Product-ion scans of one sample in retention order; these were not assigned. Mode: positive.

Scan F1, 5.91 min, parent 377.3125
Mz 157.080 Int 100
Mz 159.095 Int 46
Mz 377.312 Int 45
Mz 375.297 Int 35
Mz 249.148 Int 29
Mz 250.156 Int 27
Mz 251.165 Int 23
Mz 235.132 Int 21
Mz 236.134 Int 17
Mz 158.084 Int 14
Mz 252.171 Int 14
Mz 197.114 Int 14
Mz 209.114 Int 14
Mz 223.132 Int 13
Mz 237.146 Int 12
Mz 142.055 Int 11
Mz 195.098 Int 10
Mz 211.130 Int 10
Mz 149.110 Int 10
Mz 183.097 Int 9
Mz 69.038 Int 9
Mz 109.075 Int 9
Mz 253.180 Int 8
Mz 107.059 Int 8
Mz 160.099 Int 8
Mz 171.096 Int 8
Mz 221.116 Int 7
Mz 234.123 Int 6
Mz 105.043 Int 6
Mz 155.064 Int 6
Mz 143.063 Int 6
Mz 81.040 Int 6
Mz 123.091 Int 5
Mz 121.076 Int 5
Mz 169.081 Int 5
Mz 225.148 Int 5

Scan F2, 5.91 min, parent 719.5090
Mz 719.509 Int 100
Mz 367.237 Int 7
Mz 423.266 Int 5
Mz 717.459 Int 4
Mz 716.532 Int 4
Mz 184.054 Int 3
Mz 368.239 Int 2
Mz 619.380 Int 2
Mz 631.420 Int 1
Mz 313.261 Int 1
Mz 303.220 Int 1
Mz 666.493 Int 1
Mz 424.269 Int 1
Mz 335.208 Int 1
Mz 531.393 Int 1
Mz 563.356 Int 1
Mz 236.135 Int 1
Mz 502.408 Int 1
Mz 547.371 Int 1
Mz 319.211 Int 1
Mz 229.127 Int 1
Mz 277.204 Int 1
Mz 449.250 Int 1
Mz 275.186 Int 1
Mz 227.112 Int 1
Mz 301.203 Int 1
Mz 667.505 Int 1
Mz 633.378 Int 1
Mz 149.110 Int 1
Mz 375.242 Int 1
Mz 391.234 Int 1
Mz 530.388 Int 1
Mz 335.247 Int 1
Mz 351.208 Int 1
Mz 211.117 Int 1
Mz 123.091 Int 1

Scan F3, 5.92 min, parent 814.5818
Mz 184.054 Int 100
Mz 814.582 Int 42
Mz 727.515 Int 39
Mz 798.596 Int 20
Mz 728.520 Int 18
Mz 474.375 Int 13
Mz 796.554 Int 10
Mz 755.511 Int 8
Mz 766.587 Int 8
Mz 811.616 Int 8
Mz 799.597 Int 8
Mz 793.601 Int 8
Mz 185.057 Int 8
Mz 711.519 Int 7
Mz 236.133 Int 7
Mz 794.615 Int 6
Mz 812.568 Int 6
Mz 737.501 Int 6
Mz 812.613 Int 5
Mz 500.391 Int 5
Mz 628.478 Int 5
Mz 748.578 Int 5
Mz 756.514 Int 5
Mz 729.523 Int 5
Mz 797.565 Int 4
Mz 784.593 Int 4
Mz 498.376 Int 4

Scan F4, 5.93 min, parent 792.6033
Mz 756.582 Int 100
Mz 757.585 Int 53
Mz 496.361 Int 24
Mz 758.590 Int 15
Mz 497.364 Int 7
Mz 184.054 Int 7
Mz 774.591 Int 6
Mz 772.576 Int 5
Mz 478.350 Int 5
Mz 236.134 Int 4

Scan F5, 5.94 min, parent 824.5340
Mz 589.482 Int 100
Mz 467.369 Int 89
Mz 674.405 Int 82
Mz 532.435 Int 70
Mz 576.426 Int 50
Mz 590.487 Int 45
Mz 675.408 Int 34
Mz 184.055 Int 32
Mz 468.372 Int 30
Mz 313.263 Int 27
Mz 533.437 Int 23
Mz 521.420 Int 21
Mz 277.202 Int 19
Mz 596.380 Int 18
Mz 772.578 Int 18
Mz 577.430 Int 18
Mz 822.577 Int 17
Mz 236.136 Int 17
Mz 507.402 Int 14
Mz 571.471 Int 13
Mz 481.288 Int 12
Mz 584.378 Int 12
Mz 338.188 Int 11
Mz 436.169 Int 11
Mz 806.589 Int 11
Mz 591.487 Int 11
Mz 790.583 Int 10
Mz 808.601 Int 9
Mz 676.413 Int 9
Mz 264.145 Int 9
Mz 774.587 Int 9
Mz 650.463 Int 9
Mz 351.244 Int 9
Mz 804.599 Int 9
Mz 522.425 Int 8
Mz 314.267 Int 8

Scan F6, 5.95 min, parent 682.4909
Mz 682.491 Int 100
Mz 507.402 Int 50
Mz 313.263 Int 48
Mz 236.134 Int 21
Mz 498.375 Int 20
Mz 420.255 Int 20
Mz 427.189 Int 20
Mz 508.407 Int 15
Mz 195.120 Int 15
Mz 149.111 Int 14
Mz 184.055 Int 13
Mz 679.492 Int 13
Mz 314.265 Int 12
Mz 474.377 Int 12
Mz 239.220 Int 9
Mz 109.074 Int 9
Mz 159.095 Int 8
Mz 177.108 Int 8
Mz 269.163 Int 8
Mz 277.203 Int 8
Mz 95.057 Int 8
Mz 680.496 Int 8
Mz 140.995 Int 7
Mz 351.244 Int 7
Mz 499.379 Int 7
Mz 229.125 Int 7
Mz 133.077 Int 6
Mz 353.150 Int 6
Mz 353.259 Int 6
Mz 135.093 Int 6
Mz 144.080 Int 5
Mz 81.039 Int 5
Mz 444.257 Int 5
Mz 289.132 Int 5
Mz 480.368 Int 5
Mz 107.059 Int 5

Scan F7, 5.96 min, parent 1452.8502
Mz 1452.851 Int 100
Mz 1431.870 Int 6
Mz 411.291 Int 6
Mz 1432.874 Int 6
Mz 540.338 Int 5
Mz 258.136 Int 4
Mz 541.339 Int 3
Mz 412.294 Int 3
Mz 1433.881 Int 3
Mz 244.118 Int 2
Mz 259.138 Int 1
Mz 142.063 Int 1
Mz 298.201 Int 1
Mz 1421.810 Int 1
Mz 786.612 Int 1
Mz 275.164 Int 1
Mz 184.053 Int 1
Mz 654.427 Int 1
Mz 523.329 Int 1
Mz 427.251 Int 1
Mz 245.125 Int 1
Mz 522.329 Int 1
Mz 1422.804 Int 1
Mz 635.414 Int 1
Mz 542.342 Int 1
Mz 413.297 Int 1
Mz 653.427 Int 1
Mz 674.389 Int 1
Mz 636.421 Int 1
Mz 428.256 Int 1
Mz 257.135 Int 1
Mz 1434.874 Int 1
Mz 892.535 Int 1
Mz 284.185 Int 1
Mz 1175.730 Int 1

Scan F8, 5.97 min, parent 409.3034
Mz 173.076 Int 100
Mz 171.059 Int 27
Mz 187.092 Int 14
Mz 174.079 Int 13
Mz 265.144 Int 11
Mz 283.156 Int 7
Mz 267.160 Int 7
Mz 225.110 Int 6
Mz 158.051 Int 6
Mz 145.078 Int 5
Mz 199.094 Int 5
Mz 213.110 Int 5
Mz 69.038 Int 4
Mz 172.063 Int 4

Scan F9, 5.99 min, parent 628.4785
Mz 628.479 Int 100
Mz 474.375 Int 31
Mz 390.241 Int 19
Mz 236.134 Int 14
Mz 475.378 Int 8
Mz 456.364 Int 5
Mz 372.230 Int 5
Mz 391.245 Int 4
Mz 144.079 Int 2
Mz 237.137 Int 2
Mz 476.380 Int 1
Mz 457.368 Int 1

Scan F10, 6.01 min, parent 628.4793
Mz 628.479 Int 100
Mz 474.376 Int 36
Mz 390.242 Int 23
Mz 236.134 Int 19
Mz 475.379 Int 11
Mz 456.365 Int 6
Mz 372.231 Int 6
Mz 391.245 Int 5
Mz 144.079 Int 3
Mz 237.138 Int 2
Mz 457.368 Int 2
Mz 476.382 Int 2

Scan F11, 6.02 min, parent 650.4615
Mz 563.391 Int 100
Mz 564.394 Int 35
Mz 650.461 Int 27
Mz 576.423 Int 9
Mz 565.398 Int 7
Mz 547.395 Int 5
Mz 591.386 Int 4

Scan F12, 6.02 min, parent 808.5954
Mz 776.607 Int 100
Mz 794.619 Int 73
Mz 654.495 Int 56
Mz 500.392 Int 53
Mz 694.528 Int 44
Mz 359.138 Int 41
Mz 719.510 Int 40
Mz 806.580 Int 37
Mz 777.610 Int 36
Mz 247.080 Int 35
Mz 795.622 Int 26
Mz 471.195 Int 25
Mz 725.499 Int 25
Mz 758.597 Int 25
Mz 721.524 Int 22
Mz 808.593 Int 22
Mz 720.514 Int 17
Mz 655.499 Int 16
Mz 695.530 Int 15
Mz 512.355 Int 14
Mz 236.134 Int 13
Mz 184.054 Int 12
Mz 135.017 Int 12
Mz 583.251 Int 12
Mz 501.394 Int 12
Mz 759.600 Int 9
Mz 722.529 Int 8
Mz 726.503 Int 8
Mz 360.142 Int 8
Mz 482.381 Int 8
Mz 695.306 Int 8
Mz 792.602 Int 7
Mz 472.198 Int 6
Mz 753.493 Int 6
Mz 530.367 Int 6
Mz 703.515 Int 6

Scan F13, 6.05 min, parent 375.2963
Mz 375.296 Int 100
Mz 249.149 Int 54
Mz 250.156 Int 44
Mz 235.132 Int 22
Mz 209.115 Int 14
Mz 157.080 Int 13
Mz 251.161 Int 13
Mz 223.132 Int 12
Mz 225.148 Int 10
Mz 195.097 Int 9
Mz 183.098 Int 8
Mz 236.136 Int 8
Mz 197.114 Int 7
Mz 155.064 Int 6
Mz 234.125 Int 6
Mz 211.130 Int 5
Mz 159.095 Int 5
Mz 237.146 Int 5
Mz 208.108 Int 5
Mz 69.038 Int 5
Mz 181.081 Int 5
Mz 169.081 Int 4
Mz 207.099 Int 4
Mz 109.075 Int 4
Mz 221.116 Int 4
Mz 81.040 Int 4
Mz 95.056 Int 4
Mz 193.083 Int 4
Mz 123.091 Int 3
Mz 194.089 Int 3
Mz 224.135 Int 3
Mz 210.121 Int 3
Mz 196.104 Int 3
Mz 83.057 Int 3
Mz 185.112 Int 2
Mz 291.199 Int 2

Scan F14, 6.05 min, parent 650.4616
Mz 390.241 Int 100
Mz 500.392 Int 94
Mz 236.134 Int 70
Mz 474.376 Int 33
Mz 372.230 Int 19
Mz 416.258 Int 18
Mz 482.379 Int 17
Mz 501.395 Int 16
Mz 184.054 Int 16
Mz 391.246 Int 15
Mz 563.391 Int 12
Mz 144.079 Int 10
Mz 456.365 Int 8
Mz 398.246 Int 5
Mz 650.459 Int 5
Mz 475.378 Int 5
Mz 237.139 Int 5
Mz 162.092 Int 4
Mz 564.391 Int 4

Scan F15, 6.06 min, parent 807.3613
Mz 359.138 Int 100
Mz 247.080 Int 96
Mz 471.195 Int 51
Mz 807.360 Int 50
Mz 135.018 Int 34
Mz 654.496 Int 22
Mz 583.251 Int 20
Mz 776.609 Int 20
Mz 500.392 Int 18
Mz 360.141 Int 18
Mz 695.305 Int 13
Mz 794.618 Int 13
Mz 472.198 Int 12
Mz 248.083 Int 12
Mz 792.602 Int 8
Mz 184.054 Int 7
Mz 584.255 Int 7
Mz 719.509 Int 7
Mz 774.591 Int 7
Mz 236.134 Int 6
Mz 725.500 Int 6
Mz 696.308 Int 5
Mz 113.034 Int 5
Mz 758.596 Int 5

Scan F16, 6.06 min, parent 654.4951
Mz 654.495 Int 100
Mz 500.392 Int 25
Mz 390.241 Int 21
Mz 236.134 Int 13
Mz 501.395 Int 8
Mz 372.230 Int 5
Mz 391.244 Int 4
Mz 482.380 Int 4
Mz 474.375 Int 2
Mz 144.079 Int 2
Mz 237.138 Int 1
Mz 502.398 Int 1
Mz 483.384 Int 1
Mz 373.235 Int 1
Mz 416.259 Int 1

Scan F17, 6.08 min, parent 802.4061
Mz 800.592 Int 100
Mz 474.376 Int 37
Mz 184.054 Int 26
Mz 719.510 Int 20
Mz 786.588 Int 19
Mz 764.569 Int 16
Mz 236.134 Int 15
Mz 113.034 Int 15
Mz 247.079 Int 14
Mz 626.462 Int 14
Mz 359.139 Int 12
Mz 749.580 Int 12
Mz 656.429 Int 10
Mz 748.577 Int 10
Mz 799.609 Int 10
Mz 627.467 Int 10
Mz 782.583 Int 10
Mz 313.262 Int 9
Mz 765.576 Int 9
Mz 615.497 Int 8
Mz 475.376 Int 8
Mz 746.555 Int 8
Mz 788.575 Int 7
Mz 472.358 Int 7
Mz 471.196 Int 7
Mz 787.594 Int 6
Mz 628.475 Int 6
Mz 784.591 Int 6
Mz 720.513 Int 6
Mz 493.387 Int 5
Mz 798.601 Int 5
Mz 277.203 Int 5
Mz 95.021 Int 5
Mz 562.359 Int 5
Mz 135.018 Int 5
Mz 512.355 Int 5

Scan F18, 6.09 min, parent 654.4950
Mz 654.495 Int 100
Mz 500.392 Int 35
Mz 390.242 Int 25
Mz 236.134 Int 21
Mz 501.394 Int 11
Mz 482.381 Int 6
Mz 372.230 Int 6
Mz 391.245 Int 6
Mz 144.079 Int 3
Mz 237.137 Int 2
Mz 483.385 Int 2
Mz 502.396 Int 2
Mz 162.092 Int 1
Mz 373.233 Int 1

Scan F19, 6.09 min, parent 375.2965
Mz 375.296 Int 100
Mz 249.149 Int 54
Mz 250.156 Int 49
Mz 235.132 Int 35
Mz 157.079 Int 31
Mz 251.164 Int 28
Mz 223.132 Int 22
Mz 209.114 Int 22
Mz 195.098 Int 15
Mz 211.131 Int 12
Mz 197.113 Int 12
Mz 221.114 Int 11
Mz 207.100 Int 11
Mz 236.136 Int 10
Mz 183.096 Int 9
Mz 234.126 Int 8
Mz 194.091 Int 8
Mz 208.106 Int 7
Mz 252.169 Int 7
Mz 182.089 Int 7
Mz 69.039 Int 6
Mz 210.120 Int 5
Mz 196.103 Int 5
Mz 159.097 Int 5
Mz 83.055 Int 5
Mz 224.137 Int 5
Mz 237.148 Int 5
Mz 181.081 Int 5
Mz 225.147 Int 4
Mz 261.150 Int 4
Mz 81.040 Int 4
Mz 171.097 Int 3
Mz 222.121 Int 3
Mz 291.196 Int 3
Mz 173.111 Int 3
Mz 220.107 Int 3

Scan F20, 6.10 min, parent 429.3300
Mz 191.088 Int 100
Mz 145.078 Int 92
Mz 173.076 Int 85
Mz 411.317 Int 81
Mz 189.072 Int 80
Mz 147.094 Int 76
Mz 353.275 Int 75
Mz 133.077 Int 64
Mz 171.097 Int 63
Mz 107.058 Int 61
Mz 69.038 Int 56
Mz 157.079 Int 52
Mz 159.095 Int 51
Mz 131.061 Int 49
Mz 161.111 Int 47
Mz 149.110 Int 47
Mz 109.075 Int 46
Mz 236.134 Int 44
Mz 95.057 Int 44
Mz 187.129 Int 42
Mz 135.093 Int 42
Mz 173.111 Int 42
Mz 211.132 Int 41
Mz 119.060 Int 41
Mz 241.179 Int 40
Mz 183.098 Int 40
Mz 121.076 Int 39
Mz 175.091 Int 39
Mz 199.129 Int 39
Mz 287.188 Int 39
Mz 215.126 Int 38
Mz 393.308 Int 36
Mz 239.164 Int 36
Mz 147.058 Int 36
Mz 81.040 Int 35
Mz 143.064 Int 35

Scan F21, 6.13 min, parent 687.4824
Mz 687.483 Int 100
Mz 685.466 Int 16
Mz 335.209 Int 10
Mz 391.239 Int 8
Mz 684.452 Int 7
Mz 684.507 Int 5
Mz 652.478 Int 3
Mz 184.054 Int 3
Mz 313.264 Int 3
Mz 336.215 Int 3
Mz 474.372 Int 2
Mz 259.141 Int 2
Mz 236.137 Int 2
Mz 392.244 Int 2
Mz 653.483 Int 2
Mz 375.242 Int 2
Mz 502.405 Int 1
Mz 559.356 Int 1
Mz 577.371 Int 1
Mz 319.215 Int 1
Mz 301.207 Int 1
Mz 575.393 Int 1
Mz 95.058 Int 1
Mz 654.484 Int 1
Mz 317.200 Int 1
Mz 669.474 Int 1
Mz 578.374 Int 1
Mz 389.227 Int 1
Mz 603.421 Int 1
Mz 125.070 Int 1
Mz 277.202 Int 1
Mz 500.390 Int 1
Mz 333.190 Int 1
Mz 388.228 Int 1
Mz 505.383 Int 1
Mz 320.220 Int 1

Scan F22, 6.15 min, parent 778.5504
Mz 778.550 Int 100
Mz 746.523 Int 58
Mz 747.527 Int 29
Mz 484.287 Int 22
Mz 498.376 Int 15
Mz 776.645 Int 14
Mz 236.133 Int 9
Mz 516.314 Int 8
Mz 748.532 Int 7
Mz 474.375 Int 7
Mz 485.292 Int 6
Mz 184.054 Int 6
Mz 313.264 Int 5
Mz 514.410 Int 4
Mz 480.364 Int 4
Mz 499.378 Int 3
Mz 775.504 Int 3
Mz 351.245 Int 3
Mz 766.585 Int 3
Mz 776.573 Int 3
Mz 685.502 Int 3

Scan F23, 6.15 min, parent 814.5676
Mz 184.054 Int 100
Mz 814.570 Int 15
Mz 811.618 Int 14
Mz 812.616 Int 7
Mz 185.057 Int 6
Mz 727.514 Int 6
Mz 500.392 Int 4

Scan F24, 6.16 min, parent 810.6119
Mz 184.054 Int 100
Mz 810.613 Int 53
Mz 808.593 Int 27
Mz 500.392 Int 14
Mz 792.603 Int 13
Mz 774.593 Int 11
Mz 721.522 Int 8
Mz 807.580 Int 7
Mz 790.586 Int 6
Mz 775.597 Int 6
Mz 793.604 Int 6
Mz 236.134 Int 6
Mz 727.516 Int 6
Mz 794.612 Int 6
Mz 723.484 Int 6
Mz 185.056 Int 5
Mz 720.512 Int 5
Mz 501.395 Int 5
Mz 722.530 Int 4
Mz 725.496 Int 4
Mz 498.376 Int 4

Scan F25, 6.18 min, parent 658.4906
Mz 658.490 Int 100
Mz 474.375 Int 41
Mz 420.254 Int 18
Mz 236.134 Int 18
Mz 475.377 Int 12
Mz 456.364 Int 7
Mz 628.477 Int 6
Mz 421.257 Int 4
Mz 655.498 Int 4
Mz 402.242 Int 4
Mz 144.079 Int 4
Mz 656.506 Int 3
Mz 626.461 Int 3
Mz 337.168 Int 3
Mz 476.382 Int 2
Mz 237.138 Int 2
Mz 627.472 Int 2

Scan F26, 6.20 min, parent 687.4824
Mz 687.482 Int 100
Mz 685.467 Int 34
Mz 335.210 Int 11
Mz 391.240 Int 8
Mz 684.506 Int 5
Mz 336.214 Int 2
Mz 317.200 Int 2
Mz 375.243 Int 2
Mz 392.242 Int 2
Mz 319.214 Int 1
Mz 573.378 Int 1
Mz 684.453 Int 1

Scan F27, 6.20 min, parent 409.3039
Mz 236.140 Int 100
Mz 409.303 Int 95
Mz 284.164 Int 77
Mz 267.160 Int 34
Mz 285.170 Int 26
Mz 173.076 Int 24
Mz 237.144 Int 23
Mz 201.109 Int 20
Mz 221.116 Int 17
Mz 228.135 Int 17
Mz 227.126 Int 15
Mz 269.140 Int 13
Mz 365.274 Int 11
Mz 191.088 Int 11
Mz 229.141 Int 11
Mz 391.291 Int 10
Mz 283.156 Int 9
Mz 268.164 Int 9
Mz 235.132 Int 8
Mz 171.097 Int 8
Mz 183.098 Int 7
Mz 209.115 Int 7
Mz 157.079 Int 7
Mz 185.113 Int 6
Mz 251.127 Int 6
Mz 213.110 Int 6
Mz 266.153 Int 6
Mz 197.115 Int 6
Mz 241.143 Int 6
Mz 174.079 Int 6
Mz 265.144 Int 6
Mz 69.039 Int 5
Mz 199.093 Int 5
Mz 147.094 Int 5
Mz 361.280 Int 5
Mz 239.127 Int 5

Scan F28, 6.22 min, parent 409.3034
Mz 284.164 Int 100
Mz 409.303 Int 96
Mz 285.170 Int 34
Mz 267.161 Int 26
Mz 201.109 Int 22
Mz 228.134 Int 16
Mz 269.140 Int 15
Mz 227.127 Int 14
Mz 365.275 Int 13
Mz 173.076 Int 12
Mz 229.142 Int 9
Mz 266.152 Int 8
Mz 283.157 Int 8
Mz 241.143 Int 8
Mz 251.128 Int 8
Mz 157.079 Int 8
Mz 171.096 Int 7
Mz 391.292 Int 7
Mz 183.097 Int 7
Mz 209.114 Int 7
Mz 213.110 Int 6
Mz 268.164 Int 6
Mz 223.132 Int 6
Mz 83.056 Int 6
Mz 69.039 Int 5
Mz 286.174 Int 5
Mz 230.114 Int 5
Mz 97.037 Int 5
Mz 214.117 Int 4
Mz 257.139 Int 4
Mz 239.127 Int 4
Mz 191.088 Int 4
Mz 265.145 Int 4

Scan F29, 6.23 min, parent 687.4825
Mz 687.482 Int 100
Mz 685.467 Int 60
Mz 684.506 Int 32
Mz 335.209 Int 12
Mz 500.392 Int 9
Mz 391.238 Int 8
Mz 420.253 Int 7
Mz 236.134 Int 5
Mz 317.198 Int 4
Mz 501.393 Int 3
Mz 373.226 Int 3
Mz 336.211 Int 3

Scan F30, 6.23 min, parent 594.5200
Mz 594.519 Int 100
Mz 406.398 Int 78
Mz 407.402 Int 25
Mz 408.407 Int 3

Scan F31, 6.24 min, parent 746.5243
Mz 746.523 Int 100
Mz 484.286 Int 26
Mz 498.375 Int 10
Mz 236.133 Int 9
Mz 485.290 Int 7
Mz 480.365 Int 4
Mz 589.482 Int 4
Mz 499.381 Int 3
Mz 466.275 Int 3
Mz 743.501 Int 3
Mz 744.503 Int 2
Mz 144.079 Int 2
Mz 313.262 Int 2
Mz 184.053 Int 2
Mz 167.049 Int 1
Mz 486.292 Int 1
Mz 481.366 Int 1
Mz 249.135 Int 1

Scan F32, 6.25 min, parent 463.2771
Mz 463.277 Int 100
Mz 355.215 Int 35
Mz 356.219 Int 8

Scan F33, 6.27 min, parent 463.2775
Mz 463.277 Int 100
Mz 355.216 Int 38
Mz 356.219 Int 10

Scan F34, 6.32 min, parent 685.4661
Mz 685.466 Int 100
Mz 337.264 Int 9
Mz 683.451 Int 7
Mz 317.198 Int 6
Mz 333.193 Int 5
Mz 391.237 Int 5
Mz 335.211 Int 4
Mz 589.481 Int 4
Mz 373.228 Int 3
Mz 249.133 Int 3
Mz 229.126 Int 3
Mz 353.223 Int 3
Mz 277.204 Int 3
Mz 531.401 Int 3
Mz 389.222 Int 2
Mz 491.370 Int 2
Mz 351.243 Int 2
Mz 269.161 Int 2
Mz 184.053 Int 2
Mz 585.417 Int 2
Mz 109.074 Int 2
Mz 313.263 Int 2
Mz 338.266 Int 2
Mz 227.112 Int 1
Mz 590.483 Int 1
Mz 682.518 Int 1
Mz 319.216 Int 1
Mz 603.422 Int 1
Mz 318.201 Int 1
Mz 507.402 Int 1
Mz 149.110 Int 1
Mz 195.119 Int 1
Mz 374.231 Int 1
Mz 375.241 Int 1
Mz 585.371 Int 1
Mz 336.215 Int 1

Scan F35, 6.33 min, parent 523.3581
Mz 406.397 Int 100
Mz 523.357 Int 87
Mz 407.401 Int 30
Mz 521.341 Int 6
Mz 408.403 Int 5
Mz 505.469 Int 5
Mz 211.076 Int 4
Mz 157.112 Int 4

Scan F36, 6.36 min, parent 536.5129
Mz 536.513 Int 100
Mz 406.398 Int 97
Mz 407.401 Int 32
Mz 519.487 Int 5
Mz 408.404 Int 4

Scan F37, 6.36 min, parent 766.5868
Mz 748.576 Int 100
Mz 766.586 Int 76
Mz 749.579 Int 51
Mz 474.375 Int 34
Mz 750.588 Int 24
Mz 510.340 Int 14
Mz 236.134 Int 12
Mz 764.643 Int 12
Mz 475.378 Int 10
Mz 481.290 Int 7
Mz 751.590 Int 7
Mz 472.359 Int 5
Mz 456.365 Int 5

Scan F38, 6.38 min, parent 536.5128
Mz 536.513 Int 100
Mz 406.398 Int 97
Mz 407.401 Int 32
Mz 519.488 Int 5
Mz 408.404 Int 4

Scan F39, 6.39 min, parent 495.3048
Mz 495.304 Int 100
Mz 355.215 Int 33
Mz 236.133 Int 8
Mz 356.217 Int 7
Mz 463.277 Int 1

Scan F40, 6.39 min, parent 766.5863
Mz 748.575 Int 100
Mz 766.584 Int 88
Mz 749.578 Int 50
Mz 474.375 Int 37
Mz 764.643 Int 30
Mz 481.288 Int 28
Mz 750.586 Int 23
Mz 236.134 Int 17
Mz 472.358 Int 14
Mz 510.340 Int 12
Mz 482.294 Int 12
Mz 475.378 Int 9
Mz 317.234 Int 8
Mz 502.407 Int 8
Mz 751.591 Int 7
Mz 764.571 Int 7
Mz 184.054 Int 7
Mz 666.495 Int 6
Mz 626.461 Int 6
Mz 730.565 Int 6
Mz 732.577 Int 5
Mz 456.364 Int 5
Mz 512.354 Int 5
Mz 473.361 Int 4
Mz 731.567 Int 4
Mz 627.461 Int 4
Mz 144.079 Int 4

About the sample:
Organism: Suillellus amygdalinus
Mass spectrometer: impact HD
Sample: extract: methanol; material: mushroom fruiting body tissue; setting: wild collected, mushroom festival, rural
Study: Mount Pisgah Mushrooms 2019 Samples
